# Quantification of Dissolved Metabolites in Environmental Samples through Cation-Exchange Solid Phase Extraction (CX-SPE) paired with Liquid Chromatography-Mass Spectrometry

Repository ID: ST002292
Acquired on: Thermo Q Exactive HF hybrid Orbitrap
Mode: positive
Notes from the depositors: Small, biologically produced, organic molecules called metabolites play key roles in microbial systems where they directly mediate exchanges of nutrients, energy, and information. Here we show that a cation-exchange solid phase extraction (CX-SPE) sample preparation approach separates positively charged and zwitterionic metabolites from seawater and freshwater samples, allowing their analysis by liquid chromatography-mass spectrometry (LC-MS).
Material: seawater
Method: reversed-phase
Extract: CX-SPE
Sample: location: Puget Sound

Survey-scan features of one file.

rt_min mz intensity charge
0.65 318.791 1.2e5 -
0.65 356.768 1.1e5 -
0.65 392.706 1.1e5 -
0.65 315.811 1.1e5 -
0.65 630.587 9.8e4 -
0.65 240.861 9.4e4 -
0.65 570.631 9.4e4 -
0.65 127.972 8.6e4 -
0.66 272.795 4.0e5 -
0.66 388.712 3.2e5 -
0.66 330.754 3.0e5 -
0.66 417.797 2.9e5 1
0.66 550.609 2.3e5 -
0.66 274.792 2.1e5 -
0.66 213.976 2.1e5 -
0.66 448.668 2.0e5 -
0.66 332.751 2.0e5 -
0.66 762.621 2.0e5 -
0.66 142.901 1.9e5 -
0.66 436.688 1.8e5 -
0.66 494.647 1.8e5 -
0.66 332.827 1.8e5 -
0.66 765.580 1.6e5 -
0.66 475.756 1.6e5 -
0.66 212.839 1.6e5 -
0.66 368.719 1.6e5 -
0.66 328.820 1.5e5 -
0.66 772.532 1.4e5 -
0.66 386.715 1.4e5 -
0.66 506.627 1.4e5 -
0.66 769.574 1.3e5 -
0.66 378.730 1.3e5 -
0.66 302.882 1.3e5 -
0.66 244.924 1.2e5 -
0.66 388.789 1.1e5 -
0.66 250.890 9.5e4 -
0.66 492.650 3.9e5 -
0.66 260.815 3.8e5 -
0.66 357.841 3.8e5 1
0.66 548.612 3.4e5 -
